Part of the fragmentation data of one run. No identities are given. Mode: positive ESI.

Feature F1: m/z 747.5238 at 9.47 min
{"productMz": [233.081, 309.218, 311.302, 387.243, 401.237, 445.177, 505.355, 744.495, 745.457, 745.513, 747.525], "i": [11, 10, 10, 10, 12, 10, 13, 22, 33, 54, 1000]}

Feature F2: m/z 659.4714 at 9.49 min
{"productMz": [136.061, 175.112, 213.114, 214.116, 227.130, 237.108, 255.117, 383.199, 387.253, 403.226, 589.389, 621.452, 656.467, 657.427, 657.481, 659.471], "i": [8, 8, 14, 14, 11, 10, 8, 7, 12, 9, 8, 7, 7, 28, 30, 1000]}

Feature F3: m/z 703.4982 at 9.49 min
{"productMz": [139.075, 139.111, 167.067, 197.077, 211.096, 306.278, 401.227, 402.226, 655.091, 699.477, 699.982, 700.482, 700.983, 701.463, 701.493, 703.498], "i": [9, 12, 14, 11, 13, 19, 31, 8, 9, 12, 78, 62, 17, 50, 45, 1000]}

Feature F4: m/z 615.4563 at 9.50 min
{"productMz": [173.095, 185.083, 197.078, 221.224, 237.109, 247.134, 269.184, 315.156, 316.165, 317.172, 335.211, 337.235, 347.218, 387.244, 388.252, 427.350, 559.360, 613.310, 613.431], "i": [405, 443, 490, 567, 524, 419, 471, 719, 495, 962, 438, 600, 490, 824, 495, 371, 600, 633, 1000]}

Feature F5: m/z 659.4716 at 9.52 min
{"productMz": [136.062, 163.117, 201.124, 209.081, 227.128, 239.125, 277.179, 333.162, 547.365, 655.939, 656.445, 657.405, 657.471, 659.471], "i": [16, 13, 12, 17, 16, 12, 14, 12, 16, 42, 26, 40, 50, 1000]}

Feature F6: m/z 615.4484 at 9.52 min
{"productMz": [139.074, 153.089, 171.102, 173.098, 195.099, 199.022, 255.125, 293.173, 315.158, 317.174, 329.240, 330.251, 333.171, 335.219, 387.251, 388.253, 425.346, 426.344, 427.362, 612.406, 613.356, 613.430, 615.446], "i": [13, 14, 13, 15, 19, 15, 23, 14, 17, 14, 39, 13, 15, 15, 23, 14, 49, 17, 21, 19, 20, 43, 1000]}

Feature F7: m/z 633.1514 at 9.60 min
{"productMz": [140.070, 211.094, 225.045, 249.149, 281.051, 283.047, 285.012, 287.005, 299.063, 301.056, 311.299, 317.176, 349.159, 349.253, 355.064, 356.072, 357.067, 358.063, 360.036, 372.102, 379.209, 630.407, 630.444, 631.419, 633.151], "i": [17, 18, 16, 16, 22, 26, 18, 23, 23, 17, 19, 16, 16, 20, 19, 31, 39, 37, 18, 18, 17, 28, 28, 121, 1000]}

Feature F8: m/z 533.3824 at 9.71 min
{"productMz": [109.104, 184.891, 195.101, 242.846, 251.126, 277.142, 279.163, 282.280, 339.293, 473.398, 512.405, 530.372, 531.321, 531.389, 531.442, 533.381], "i": [49, 34, 97, 36, 57, 62, 43, 35, 39, 68, 32, 38, 52, 136, 49, 1000]}

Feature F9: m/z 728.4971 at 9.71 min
{"productMz": [107.966, 109.104, 181.078, 197.082, 201.162, 211.091, 245.146, 251.123, 279.084, 295.150, 401.233, 414.296, 431.277, 533.377, 725.460, 728.500], "i": [21, 30, 28, 24, 30, 25, 22, 34, 24, 28, 32, 59, 34, 24, 30, 1000]}

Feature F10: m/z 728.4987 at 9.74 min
{"productMz": [184.888, 211.093, 353.197, 385.188, 389.256, 414.302, 639.444, 685.432, 725.495, 726.512, 728.497], "i": [22, 19, 17, 17, 18, 68, 22, 26, 34, 30, 1000]}

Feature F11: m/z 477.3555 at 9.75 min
{"productMz": [184.890, 242.846, 307.110, 417.370, 475.348, 475.407, 477.356], "i": [64, 50, 51, 68, 67, 50, 1000]}

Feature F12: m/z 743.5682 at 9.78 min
{"productMz": [53.067, 153.092, 226.953, 740.472, 741.416, 741.478, 743.566], "i": [69, 54, 42, 52, 43, 103, 1000]}

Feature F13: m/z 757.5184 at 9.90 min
{"productMz": [184.888, 237.112, 337.155, 643.437, 754.498, 755.367, 755.501, 757.519], "i": [27, 35, 31, 28, 56, 26, 54, 1000]}

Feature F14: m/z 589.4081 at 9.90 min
{"productMz": [133.103, 140.070, 162.904, 184.889, 233.117, 311.144, 331.151, 333.170, 377.312, 558.022, 587.400, 587.477, 587.548, 589.407], "i": [33, 26, 29, 30, 37, 35, 56, 95, 26, 48, 115, 53, 1000, 619]}

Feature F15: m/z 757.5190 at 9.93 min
{"productMz": [95.085, 181.126, 755.552, 757.519], "i": [17, 14, 31, 1000]}

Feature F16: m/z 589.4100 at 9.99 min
{"productMz": [107.966, 184.887, 242.851, 307.151, 333.166, 342.775, 411.359, 533.383, 558.020, 587.276, 587.427, 587.549, 589.410], "i": [44, 71, 55, 54, 100, 60, 52, 63, 92, 40, 142, 921, 1000]}

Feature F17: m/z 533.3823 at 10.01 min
{"productMz": [80.948, 82.947, 123.041, 181.081, 277.140, 281.295, 282.280, 357.277, 531.370, 531.441, 533.382], "i": [18, 13, 13, 14, 13, 12, 36, 9, 44, 13, 1000]}

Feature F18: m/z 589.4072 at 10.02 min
{"productMz": [263.162, 331.157, 558.022, 587.393, 587.550, 589.407], "i": [48, 46, 56, 176, 1000, 622]}

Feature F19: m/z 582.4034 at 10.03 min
{"productMz": [137.059, 184.891, 207.096, 251.088, 253.105, 415.277, 579.424, 579.665, 580.669, 582.404], "i": [47, 51, 51, 41, 40, 91, 106, 202, 43, 1000]}

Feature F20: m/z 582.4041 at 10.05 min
{"productMz": [135.078, 163.075, 197.084, 219.135, 237.108, 242.845, 284.815, 337.126, 363.176, 578.657, 579.350, 579.418, 579.587, 579.660, 580.358, 580.431, 580.655, 582.403], "i": [28, 28, 27, 34, 28, 53, 28, 30, 31, 40, 45, 90, 30, 118, 45, 51, 27, 1000]}

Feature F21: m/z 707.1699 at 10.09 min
{"productMz": [73.048, 197.081, 221.080, 224.065, 225.058, 227.088, 277.162, 281.052, 283.049, 284.819, 285.007, 287.005, 301.055, 355.070, 356.078, 357.069, 359.031, 360.027, 361.029, 372.108, 703.516, 704.506, 705.482, 707.170], "i": [16, 16, 11, 20, 19, 10, 12, 14, 12, 19, 18, 15, 15, 30, 20, 34, 15, 16, 12, 15, 14, 22, 38, 1000]}

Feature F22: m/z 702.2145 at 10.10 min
{"productMz": [73.048, 184.890, 223.063, 224.068, 225.043, 226.042, 281.051, 282.051, 285.011, 286.010, 297.082, 299.063, 300.064, 341.019, 342.021, 343.009, 355.072, 356.073, 357.068, 359.030, 360.031, 361.025, 371.100, 372.101, 373.077, 429.086, 430.090, 431.086, 445.117, 699.486, 700.492], "i": [63, 76, 406, 97, 117, 80, 242, 95, 290, 87, 130, 434, 133, 215, 138, 77, 1000, 366, 151, 308, 170, 66, 331, 98, 67, 312, 116, 74, 105, 102, 66]}

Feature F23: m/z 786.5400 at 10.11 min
{"productMz": [253.105, 255.120, 284.810, 291.150, 309.171, 342.768, 477.358, 619.446, 783.533, 783.597, 784.537, 786.541], "i": [17, 22, 24, 23, 23, 20, 22, 19, 24, 16, 17, 1000]}

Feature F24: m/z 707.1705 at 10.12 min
{"productMz": [123.038, 140.070, 223.064, 225.043, 284.816, 301.062, 355.078, 356.068, 357.063, 358.065, 359.029, 373.093, 437.143, 703.478, 703.537, 704.521, 705.493, 707.170], "i": [19, 28, 47, 32, 25, 23, 44, 31, 48, 40, 21, 31, 19, 26, 32, 29, 106, 1000]}

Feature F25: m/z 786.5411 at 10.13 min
{"productMz": [284.815, 329.162, 367.188, 447.312, 477.355, 783.509, 786.540], "i": [18, 11, 12, 12, 18, 13, 1000]}

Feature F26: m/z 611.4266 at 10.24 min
{"productMz": [107.967, 123.041, 195.102, 235.131, 255.118, 283.263, 311.298, 411.361, 608.459, 609.454, 611.425], "i": [32, 36, 30, 30, 31, 58, 43, 35, 41, 67, 1000]}

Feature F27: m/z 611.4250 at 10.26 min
{"productMz": [123.043, 137.056, 184.892, 221.116, 235.109, 282.819, 283.267, 284.819, 311.293, 411.366, 609.451, 611.424], "i": [22, 32, 43, 21, 21, 21, 51, 33, 22, 32, 33, 1000]}

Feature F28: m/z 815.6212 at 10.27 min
{"productMz": [145.121, 405.229, 813.569, 813.635, 815.622], "i": [40, 46, 45, 33, 1000]}

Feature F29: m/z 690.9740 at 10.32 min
{"productMz": [123.043, 123.084, 190.902, 209.081, 284.814, 323.148, 552.533, 687.465, 688.476, 689.454, 690.974], "i": [50, 47, 104, 50, 109, 50, 81, 99, 56, 135, 1000]}

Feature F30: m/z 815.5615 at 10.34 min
{"productMz": [239.095, 295.147, 621.414, 815.562], "i": [12, 11, 14, 1000]}

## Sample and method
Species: Homo sapiens
Acquired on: maXis
Study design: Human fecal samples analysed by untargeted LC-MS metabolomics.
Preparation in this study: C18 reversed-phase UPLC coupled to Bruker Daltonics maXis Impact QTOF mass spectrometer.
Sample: material: feces; method: C18 reversed-phase UPLC, Bruker maXis Impact QTOF
Data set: ONR - Human- QTOF
Keywords: human, fecal
